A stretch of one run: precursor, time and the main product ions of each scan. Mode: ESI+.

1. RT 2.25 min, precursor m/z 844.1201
[221.0795, 20] [223.0938, 1000] [224.0968, 126] [225.1102, 154] [227.1262, 25] [644.0054, 51]

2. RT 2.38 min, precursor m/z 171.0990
[68.9970, 138] [84.9592, 80] [85.0278, 54] [111.0068, 1000] [112.0124, 71] [124.0095, 44] [126.0295, 256] [127.0351, 50] [141.0539, 418]

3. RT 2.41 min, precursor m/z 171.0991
[68.9975, 145] [84.9593, 82] [88.9544, 50] [111.0078, 1000] [112.0099, 72] [124.0141, 75] [126.0307, 382] [127.0350, 44] [141.0538, 189]

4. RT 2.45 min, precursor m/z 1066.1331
[291.0763, 48] [383.1303, 100] [445.1098, 1000] [446.1192, 132] [479.0879, 49] [622.0217, 80] [644.0093, 930] [645.0165, 197]

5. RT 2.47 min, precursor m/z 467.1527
[139.0389, 58] [304.0901, 190] [305.0994, 135] [309.0932, 67] [467.1526, 1000]

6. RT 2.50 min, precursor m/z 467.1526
[139.0402, 48] [205.0796, 32] [304.0904, 166] [305.0951, 101] [322.1063, 40] [323.1123, 35] [467.1519, 1000]

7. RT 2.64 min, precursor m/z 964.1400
[343.1143, 209] [344.1230, 47] [383.0940, 37] [644.0098, 1000] [645.0040, 163] [646.0100, 26]

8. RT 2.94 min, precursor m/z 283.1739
[98.9760, 455] [106.0172, 150] [110.9764, 149] [116.9843, 68] [121.0675, 55] [122.0388, 119] [125.0597, 58] [137.0592, 1000] [149.0580, 106] [151.0353, 99] [153.0550, 98] [158.9958, 188] [163.0399, 64] [179.0735, 72] [181.0629, 98] [189.9939, 65] [205.0189, 62] [210.0647, 97] [213.0919, 127] [225.0917, 113] [226.0143, 118] [241.0875, 116] [258.0913, 69] [259.0478, 102] [265.1408, 78] [272.1004, 69] [273.1119, 96] [281.1372, 120]

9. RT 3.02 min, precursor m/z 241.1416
[84.0795, 46] [91.0541, 39] [98.9749, 547] [102.0912, 209] [105.0721, 37] [107.0837, 40] [109.0662, 39] [110.9735, 52] [116.9863, 44] [123.1159, 97] [128.1064, 111] [128.9857, 37] [134.9982, 36] [135.0848, 52] [149.0955, 53] [153.0538, 62] [158.9949, 101] [165.0220, 118] [167.0741, 40] [171.0662, 52] [177.0062, 47] [181.0496, 1000] [182.0532, 107] [183.0317, 94] [199.0656, 58] [201.0426, 119] [223.0246, 36] [241.1420, 201]

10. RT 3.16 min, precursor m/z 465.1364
[151.0369, 59] [181.0495, 88] [183.0644, 58] [185.0452, 70] [185.0808, 127] [197.0835, 55] [198.0815, 55] [205.0477, 75] [241.1422, 79] [249.0699, 44] [251.1255, 1000] [302.0771, 61] [303.0809, 44] [465.1382, 891]

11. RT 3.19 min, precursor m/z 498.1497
[115.0394, 38] [133.0501, 36] [153.0550, 190] [154.0612, 74] [167.0707, 48] [169.0478, 32] [170.0574, 70] [185.0809, 1000] [186.0841, 79] [194.0571, 50] [197.0805, 80] [201.0068, 36] [206.0543, 25] [209.0806, 107] [223.0553, 25] [227.0915, 59] [251.0923, 26] [259.0649, 69] [263.0911, 34] [268.0700, 41] [281.1017, 35] [283.1519, 28] [317.0849, 116] [369.1161, 29] [385.0804, 29] [403.0900, 46] [427.0921, 28] [471.1122, 59]

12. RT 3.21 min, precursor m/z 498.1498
[153.0547, 52] [167.0709, 39] [170.0562, 21] [181.0863, 31] [185.0805, 207] [194.0578, 20] [197.0802, 23] [211.0943, 23] [227.0912, 24] [241.1411, 34] [283.1523, 39] [317.0835, 41] [375.2001, 222] [376.2010, 45] [415.1915, 23] [441.1728, 42] [495.1486, 1000] [496.1510, 356]

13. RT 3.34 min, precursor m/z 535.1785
[151.0395, 31] [155.0714, 10] [167.0707, 26] [181.0465, 11] [217.0877, 13] [227.0925, 13] [231.1025, 11] [249.1086, 10] [277.1046, 84] [279.1195, 105] [280.1229, 19] [281.1367, 132] [282.1409, 11] [283.1161, 114] [283.1531, 55] [303.1018, 10] [307.1217, 16] [309.1280, 10] [327.0840, 30] [373.1293, 21] [383.1492, 11] [384.1519, 10] [407.1341, 37] [502.1454, 16] [505.1328, 17] [520.1602, 51] [533.1668, 10] [535.1776, 1000]

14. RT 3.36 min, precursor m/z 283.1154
[69.0347, 41] [95.0492, 53] [99.0433, 45] [105.0701, 35] [106.0391, 39] [109.0633, 39] [111.0814, 33] [121.0643, 46] [123.0429, 61] [123.0816, 39] [124.0859, 80] [125.0581, 65] [131.0855, 35] [137.0959, 38] [148.0477, 33] [149.0606, 38] [151.0726, 40] [153.0510, 45] [172.0581, 39] [181.0522, 43] [187.1095, 43] [189.0892, 34] [223.0951, 49] [247.1434, 89] [265.1410, 963] [266.1456, 134] [281.1375, 452] [283.1153, 1000]

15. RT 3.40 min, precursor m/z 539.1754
[151.0398, 99] [152.0419, 28] [155.0689, 36] [161.0591, 28] [181.0492, 297] [182.0522, 58] [199.0612, 29] [205.0440, 24] [265.1000, 21] [265.1425, 120] [267.1180, 37] [279.1193, 54] [281.0964, 36] [281.1364, 235] [282.1398, 65] [283.1158, 87] [283.1520, 1000] [284.1554, 104] [293.0986, 21] [295.0852, 28] [325.0921, 28] [357.1357, 28] [417.1111, 26] [419.2265, 135] [471.1840, 50] [536.1813, 47] [537.1813, 38] [539.1754, 666]

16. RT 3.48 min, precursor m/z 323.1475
[96.0823, 29] [98.9753, 104] [123.0436, 28] [124.0761, 174] [133.0990, 29] [136.0740, 40] [137.0602, 40] [140.0456, 31] [151.0401, 52] [153.0554, 84] [158.9961, 28] [159.0793, 45] [160.0816, 30] [163.1132, 28] [164.0758, 32] [167.0709, 42] [177.0039, 30] [179.0038, 28] [181.0491, 102] [189.0907, 35] [205.0851, 32] [232.0724, 41] [249.1086, 51] [281.1351, 51] [305.1325, 123] [307.1478, 39] [321.1309, 155] [323.1466, 1000]

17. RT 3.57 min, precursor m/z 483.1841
[122.0360, 36] [137.0597, 1000] [138.0630, 80] [151.0756, 58] [161.0607, 66] [163.0762, 33] [167.0708, 42] [181.0530, 63] [191.0701, 36] [222.0664, 46] [225.0888, 36] [237.0897, 50] [239.1255, 53] [253.0883, 43] [265.0862, 298] [266.0924, 54] [267.1016, 59] [271.0999, 90] [282.0907, 45] [283.1010, 40] [285.1127, 208] [297.1134, 322] [298.1163, 60] [301.1046, 35] [307.1146, 37] [315.1235, 78] [481.2511, 35] [483.1839, 364]

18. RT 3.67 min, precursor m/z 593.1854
[137.0609, 48] [139.0396, 15] [181.0510, 39] [189.0524, 57] [203.0529, 13] [232.0711, 14] [250.0812, 135] [251.0899, 135] [252.0946, 21] [267.1572, 73] [307.1532, 25] [309.1281, 22] [309.1735, 13] [323.1428, 23] [339.1776, 14] [349.1632, 26] [351.1404, 22] [351.1792, 86] [353.1938, 144] [354.1935, 15] [365.0843, 74] [366.0877, 16] [367.1748, 14] [383.1467, 34] [563.1720, 25] [590.1913, 13] [591.2081, 29] [593.1854, 1000]

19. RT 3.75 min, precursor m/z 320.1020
[81.0708, 92] [91.0530, 73] [98.9750, 332] [107.0494, 85] [109.1035, 72] [124.0749, 166] [131.0474, 92] [135.0787, 112] [136.0756, 502] [137.0593, 141] [139.0748, 91] [144.0832, 73] [145.0660, 82] [151.0383, 115] [158.9972, 94] [164.0699, 1000] [165.0841, 80] [167.0692, 172] [175.0734, 123] [177.0079, 106] [177.0511, 74] [179.0350, 77] [181.0494, 243] [182.0800, 141] [189.0905, 101] [202.0846, 81] [215.0302, 75] [305.1347, 257]

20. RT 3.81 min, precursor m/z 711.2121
[181.0508, 126] [249.1066, 147] [291.1204, 701] [323.1446, 142] [335.1429, 99] [351.1783, 165] [353.1921, 337] [354.1953, 126] [365.1543, 186] [367.1728, 308] [367.2081, 337] [369.2255, 1000] [370.2264, 127] [379.1672, 93] [381.1862, 383] [383.2031, 399] [385.2138, 90] [397.2173, 84] [409.1830, 112] [409.2221, 112] [411.2034, 112] [445.1456, 214] [549.1571, 645] [550.1617, 176] [613.3491, 135] [708.2513, 86] [709.2513, 158] [711.2092, 700]

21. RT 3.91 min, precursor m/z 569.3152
[137.0597, 32] [151.0406, 33] [167.0710, 71] [175.0770, 35] [181.0495, 141] [189.0914, 34] [209.0806, 32] [219.1005, 111] [249.1122, 694] [250.1158, 78] [265.1424, 32] [267.1570, 708] [268.1599, 188] [285.1301, 39] [305.1342, 44] [307.1514, 150] [321.1295, 32] [323.1474, 436] [323.1874, 33] [324.1473, 53] [325.1630, 86] [325.1983, 57] [327.2061, 32] [341.0550, 46] [567.1976, 63] [567.2380, 40] [567.2779, 42] [569.3170, 1000]

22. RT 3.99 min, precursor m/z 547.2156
[137.0597, 25] [181.0508, 23] [205.0479, 8] [227.0610, 9] [233.1190, 10] [245.0714, 18] [263.0797, 11] [267.1576, 148] [268.1588, 17] [282.0929, 10] [285.1311, 395] [286.1351, 56] [287.1373, 10] [301.0974, 54] [302.1010, 10] [303.1212, 10] [305.1362, 38] [307.1121, 12] [307.1551, 10] [319.1075, 48] [320.1087, 9] [545.2029, 31] [545.2620, 20] [547.2155, 1000]

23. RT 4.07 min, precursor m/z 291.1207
[91.0527, 22] [97.0643, 22] [111.0809, 20] [119.0492, 18] [123.0792, 29] [124.0842, 14] [125.0580, 16] [128.0619, 17] [133.0995, 24] [135.0808, 22] [145.1033, 17] [147.1175, 22] [149.0980, 25] [151.0364, 18] [151.0722, 25] [157.1029, 14] [174.0965, 21] [289.1051, 38] [291.1212, 1000]

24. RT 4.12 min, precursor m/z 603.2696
[181.0499, 60] [227.0595, 251] [228.0633, 24] [245.0700, 363] [246.0745, 38] [263.0811, 427] [264.0844, 44] [281.0921, 20] [415.1647, 1000] [416.1682, 208] [417.1686, 43] [433.1743, 46]

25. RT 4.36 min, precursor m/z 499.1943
[125.0597, 36] [151.0391, 1000] [152.0420, 72] [153.0548, 121] [154.0613, 45] [169.0494, 111] [185.0811, 269] [186.0855, 30] [295.0814, 77] [313.0940, 28] [497.2416, 22] [497.2729, 31] [499.1949, 208]

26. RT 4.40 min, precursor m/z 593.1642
[107.0489, 122] [133.0637, 61] [137.0575, 50] [145.0866, 110] [151.0392, 807] [152.0412, 50] [161.0604, 50] [169.0498, 133] [181.0508, 79] [185.0812, 79] [187.1114, 94] [191.0724, 52] [191.1064, 53] [193.0827, 51] [199.1105, 47] [209.1184, 61] [247.1325, 46] [265.1425, 205] [283.1532, 63] [295.0814, 48] [305.1350, 48] [335.1840, 139] [349.1618, 52] [349.1967, 50] [351.1789, 81] [351.2162, 58] [591.2382, 49] [593.1625, 1000]

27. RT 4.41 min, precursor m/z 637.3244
[323.1447, 22] [335.1825, 51] [343.1659, 356] [344.1742, 1000] [345.1772, 211] [346.1792, 26] [351.1789, 34] [367.2112, 24] [469.2581, 158] [470.2614, 58] [510.2205, 21] [512.2405, 120] [513.2454, 39] [637.3240, 390]

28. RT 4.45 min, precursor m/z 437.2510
[107.0524, 17] [125.0603, 18] [149.0596, 15] [153.0894, 22] [161.0585, 26] [167.0700, 49] [177.0553, 18] [179.0710, 20] [181.0514, 80] [193.0827, 24] [231.1002, 20] [249.1527, 16] [251.1251, 17] [309.1677, 15] [319.1569, 15] [321.1351, 17] [323.1451, 14] [375.2171, 18] [385.0558, 15] [393.1887, 15] [417.2279, 49] [419.2069, 33] [419.2417, 37] [421.1861, 18] [421.2277, 23] [434.2224, 32] [435.2357, 574] [437.2505, 1000]

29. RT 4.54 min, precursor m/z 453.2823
[167.0680, 13] [181.0486, 20] [251.1286, 19] [295.1546, 15] [335.1463, 35] [335.1854, 19] [393.1936, 14] [393.2263, 14] [433.2174, 38] [433.2568, 52] [435.2400, 41] [435.2701, 50] [436.2732, 13] [450.2521, 39] [451.2313, 545] [451.2670, 625] [453.2827, 1000]

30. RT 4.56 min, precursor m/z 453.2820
[125.0935, 14] [151.0379, 15] [167.0711, 18] [237.1100, 46] [249.1475, 30] [251.1245, 20] [267.1248, 14] [295.1526, 17] [335.1472, 49] [337.1601, 15] [407.2400, 15] [433.2213, 29] [433.2582, 58] [435.2718, 44] [450.2180, 36] [450.2539, 38] [451.2358, 495] [451.2664, 703] [453.2825, 1000]

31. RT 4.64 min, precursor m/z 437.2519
[107.0492, 68] [108.0517, 39] [121.0651, 14] [125.0964, 19] [131.0498, 49] [132.0522, 35] [133.0649, 19] [137.0605, 16] [145.0655, 14] [149.0611, 17] [150.0636, 12] [167.0700, 20] [171.1015, 16] [173.0971, 21] [181.0500, 20] [187.1127, 17] [188.1166, 14] [227.1271, 15] [235.0971, 14] [335.1842, 13] [417.2602, 56] [419.2020, 15] [419.2407, 31] [434.2230, 22] [435.2366, 617] [437.2523, 1000]

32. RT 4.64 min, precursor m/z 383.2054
[93.0728, 57] [107.0492, 84] [121.1004, 66] [123.0420, 239] [145.1023, 72] [151.0388, 79] [153.0923, 58] [159.0783, 54] [161.0974, 99] [165.0884, 75] [167.0677, 125] [179.1331, 66] [183.1009, 55] [201.1268, 57] [233.0791, 58] [262.2127, 85] [290.2125, 787] [291.2147, 242] [308.2237, 182] [321.1685, 92] [323.1407, 56] [363.1788, 95] [363.2156, 93] [365.1911, 99] [380.2141, 69] [381.1898, 462] [381.2240, 1000] [383.2017, 630]

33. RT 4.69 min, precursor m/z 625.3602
[331.9529, 20] [344.1738, 44] [373.1767, 22] [393.9727, 30] [413.9770, 24] [455.9884, 26] [466.2341, 49] [468.2509, 121] [469.2558, 38] [475.9947, 25] [477.9905, 49] [540.0076, 124] [541.0089, 29] [558.0175, 42] [593.3347, 88] [594.3387, 34] [622.0306, 1000] [623.0333, 287]

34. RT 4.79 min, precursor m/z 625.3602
[344.1739, 50] [393.9720, 32] [455.9891, 25] [466.2343, 43] [468.2513, 130] [469.2535, 45] [475.9954, 28] [477.9900, 56] [540.0081, 121] [541.0131, 25] [558.0201, 41] [593.3345, 99] [594.3362, 39] [622.0305, 1000] [623.0339, 277]

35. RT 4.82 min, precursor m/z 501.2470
[121.1043, 8] [135.0797, 11] [137.0964, 10] [139.0791, 8] [141.0932, 10] [147.0822, 9] [149.0950, 12] [153.0939, 11] [157.1008, 11] [159.1145, 8] [165.0538, 8] [171.1048, 9] [193.0845, 9] [209.0793, 9] [209.1178, 11] [217.0854, 11] [221.1110, 10] [227.1322, 8] [237.1200, 10] [273.1533, 10] [375.1581, 25] [427.1645, 8] [435.2393, 12] [481.2133, 10] [487.2267, 10] [498.2719, 12] [499.2164, 190] [501.2475, 1000]

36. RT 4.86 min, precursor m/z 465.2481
[123.0801, 50] [125.0969, 51] [139.0757, 67] [167.0690, 84] [207.0993, 57] [223.1318, 58] [225.0763, 70] [227.1273, 83] [235.0966, 50] [245.1380, 69] [251.1297, 65] [265.1442, 63] [281.1393, 48] [307.1500, 95] [345.1440, 89] [349.1642, 170] [351.1787, 85] [405.1887, 52] [405.2281, 51] [407.2092, 59] [409.2175, 76] [445.2577, 48] [447.2441, 67] [449.2496, 126] [462.2537, 66] [463.2328, 565] [463.2650, 604] [465.2487, 1000]

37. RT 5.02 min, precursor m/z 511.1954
[95.0497, 20] [123.0795, 28] [125.0601, 20] [125.0955, 23] [137.0608, 46] [149.0974, 28] [153.0907, 37] [161.0610, 22] [163.1117, 19] [185.0428, 27] [187.1077, 23] [267.1197, 26] [279.0666, 19] [283.1105, 19] [309.1734, 19] [333.1089, 43] [349.1458, 24] [401.1416, 23] [451.2333, 19] [453.2458, 23] [473.2426, 21] [493.2391, 25] [496.1695, 33] [508.2635, 99] [508.2932, 92] [509.2733, 310] [509.3087, 223] [511.1953, 1000]

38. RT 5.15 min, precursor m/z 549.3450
[299.1766, 801] [300.1839, 1000] [301.1872, 204] [302.1909, 27] [422.2455, 33] [423.2503, 35] [424.2617, 120] [425.2685, 232] [426.2726, 52] [547.3182, 135] [549.3442, 376]

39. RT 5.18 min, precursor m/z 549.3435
[181.0494, 83] [249.1476, 74] [261.1090, 132] [265.1419, 68] [291.1593, 85] [299.1772, 555] [300.1844, 1000] [301.1877, 216] [309.1671, 72] [311.1512, 69] [335.1445, 71] [335.1819, 117] [349.1609, 106] [349.2025, 68] [393.1914, 76] [409.2231, 94] [419.2457, 69] [424.2586, 128] [425.2647, 172] [426.2734, 81] [433.2201, 100] [435.2350, 154] [457.1786, 83] [493.2757, 105] [532.3040, 66] [533.3101, 101] [547.2587, 428] [547.2983, 987]

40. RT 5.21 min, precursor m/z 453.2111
[125.0968, 18] [165.0896, 18] [209.0782, 60] [213.0422, 16] [227.0589, 17] [231.0533, 33] [235.0952, 21] [245.0725, 27] [249.0662, 14] [251.1266, 79] [263.0854, 18] [265.1069, 19] [291.1573, 37] [293.1374, 16] [309.1678, 82] [310.1700, 18] [335.1843, 81] [349.1986, 14] [393.2257, 26] [433.2574, 79] [434.2614, 21] [450.2545, 53] [451.2672, 658] [453.2104, 1000]

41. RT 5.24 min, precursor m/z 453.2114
[165.0906, 20] [209.0793, 34] [235.0937, 80] [251.1273, 128] [291.1557, 29] [293.1357, 34] [309.1669, 81] [335.1848, 85] [377.1972, 21] [393.2268, 38] [433.2586, 113] [434.2611, 33] [450.2563, 86] [451.2672, 1000] [453.2115, 396]

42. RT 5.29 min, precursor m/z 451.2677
[125.0973, 20] [165.0925, 30] [167.0703, 18] [191.1055, 25] [211.0953, 19] [233.0765, 19] [235.0942, 54] [249.1440, 18] [251.1249, 49] [267.1214, 18] [293.1385, 25] [309.1663, 44] [333.1697, 74] [335.1834, 46] [349.1923, 18] [391.2116, 34] [406.3078, 27] [431.2078, 22] [431.2394, 29] [433.2573, 75] [434.2616, 26] [448.2368, 39] [448.2707, 34] [449.2521, 786] [451.2688, 1000]

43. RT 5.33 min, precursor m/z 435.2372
[107.0862, 19] [111.0798, 18] [133.1015, 27] [149.0963, 23] [165.0908, 20] [167.0714, 18] [179.1069, 26] [195.0995, 36] [233.1177, 21] [235.0936, 56] [249.1108, 19] [249.1476, 27] [251.1242, 20] [277.1423, 32] [291.1932, 36] [293.1371, 63] [335.1462, 24] [335.1834, 31] [377.2307, 43] [391.2076, 24] [415.2471, 18] [417.2619, 144] [418.2597, 30] [419.2421, 26] [432.2152, 29] [433.2220, 494] [433.2554, 551] [435.2376, 1000]

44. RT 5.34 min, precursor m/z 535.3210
[123.0436, 31] [161.0966, 28] [177.0560, 27] [191.1058, 26] [227.1274, 30] [249.1099, 30] [251.1265, 24] [309.1688, 34] [319.1563, 36] [333.1684, 26] [335.1809, 36] [349.1993, 24] [377.1956, 57] [379.2068, 38] [393.1859, 27] [417.2257, 42] [419.2025, 54] [419.2407, 93] [420.2431, 28] [433.2528, 29] [477.2562, 41] [477.2805, 40] [517.3137, 56] [532.2592, 28] [532.2955, 26] [533.2754, 406] [533.3080, 553] [535.3234, 1000]

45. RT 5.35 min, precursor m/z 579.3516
[125.0970, 23] [167.0714, 22] [251.1248, 24] [267.1577, 29] [335.1866, 24] [337.2050, 31] [363.2157, 62] [377.2309, 30] [379.2075, 33] [381.2242, 29] [393.2285, 36] [421.2525, 44] [437.2504, 59] [461.2534, 25] [463.2701, 130] [464.2729, 42] [465.2807, 90] [466.2920, 25] [503.3032, 23] [519.3069, 41] [521.3133, 86] [522.3175, 33] [523.3235, 61] [561.3370, 41] [563.3450, 30] [576.3229, 75] [577.3377, 721] [579.3508, 1000]

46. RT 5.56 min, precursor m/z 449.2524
[109.0649, 37] [123.0805, 67] [125.0964, 62] [163.1128, 58] [165.0908, 42] [191.1045, 140] [193.1205, 247] [227.1315, 37] [249.1137, 70] [249.1490, 82] [265.1422, 37] [278.1383, 51] [291.1590, 48] [293.1725, 40] [307.1506, 108] [317.1743, 42] [333.2064, 97] [335.1820, 51] [349.2014, 43] [351.2154, 224] [363.2128, 60] [387.2114, 39] [393.2238, 49] [433.2594, 74] [446.2581, 57] [447.2384, 574] [447.2711, 488] [449.2519, 1000]

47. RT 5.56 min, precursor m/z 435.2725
[123.0819, 24] [139.1113, 26] [153.0909, 27] [171.1042, 27] [204.0417, 18] [209.0793, 19] [227.1272, 29] [249.1451, 53] [265.1440, 22] [277.1437, 21] [291.1947, 34] [317.1754, 28] [333.2044, 28] [335.1872, 19] [375.2165, 27] [389.2328, 32] [415.2491, 25] [432.2495, 28] [433.2573, 904] [435.2734, 1000]

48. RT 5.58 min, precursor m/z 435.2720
[124.0873, 25] [125.0977, 30] [127.0774, 26] [139.0750, 24] [139.1132, 27] [149.0986, 27] [153.0907, 24] [191.1034, 24] [204.0428, 21] [207.0975, 23] [209.1161, 24] [227.1305, 26] [235.0962, 21] [245.1400, 27] [249.1504, 34] [251.1237, 28] [291.1595, 30] [291.1956, 33] [389.2329, 42] [415.2476, 25] [417.2292, 32] [417.2585, 24] [419.2470, 33] [432.2451, 36] [433.2234, 497] [433.2576, 1000] [435.2726, 898]

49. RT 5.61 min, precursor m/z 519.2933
[125.0978, 23] [149.0965, 25] [153.0899, 21] [155.1075, 24] [171.1047, 30] [177.0925, 22] [227.1297, 30] [245.1381, 24] [251.1278, 21] [293.1401, 26] [305.1404, 22] [319.1929, 22] [333.1681, 37] [361.1661, 21] [361.2044, 28] [363.2137, 32] [369.2307, 20] [377.1997, 32] [379.2113, 20] [403.2062, 32] [405.1949, 20] [501.2907, 35] [502.2964, 20] [503.3014, 21] [503.3345, 25] [517.2803, 357] [517.3094, 364] [519.2968, 1000]

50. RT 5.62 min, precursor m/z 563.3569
[125.0592, 22] [125.0965, 32] [137.0957, 22] [143.1067, 27] [151.0750, 25] [167.1069, 23] [199.0969, 23] [213.1150, 31] [227.1277, 41] [249.1138, 22] [251.1263, 40] [267.1600, 22] [293.1337, 24] [335.1856, 34] [349.1658, 24] [349.2003, 23] [363.2138, 39] [419.2425, 38] [421.2616, 22] [435.2688, 22] [447.2786, 41] [449.2845, 28] [505.2752, 24] [507.3317, 24] [560.2925, 29] [560.3408, 39] [561.3410, 617] [563.3563, 1000]

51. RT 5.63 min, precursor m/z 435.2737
[111.0817, 5] [123.0804, 6] [125.0604, 6] [125.0960, 12] [127.0732, 5] [133.1010, 10] [145.1014, 6] [147.1175, 8] [167.1070, 6] [202.1593, 7] [207.0995, 14] [246.1484, 8] [249.1468, 26] [250.1490, 6] [317.1768, 9] [333.2019, 10] [375.2179, 14] [389.2343, 15] [391.2374, 6] [415.2429, 7] [417.2327, 7] [417.2672, 19] [418.2702, 5] [419.2386, 7] [432.2513, 13] [433.2217, 105] [433.2572, 248] [435.2740, 1000]

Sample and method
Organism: Homo sapiens
Instrument: maXis
Preparation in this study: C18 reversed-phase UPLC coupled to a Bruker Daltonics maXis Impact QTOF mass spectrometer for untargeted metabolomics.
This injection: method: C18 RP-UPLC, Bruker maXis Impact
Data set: ONR Fecal match - ONR Plasma match
Keywords: human feces, human plasma
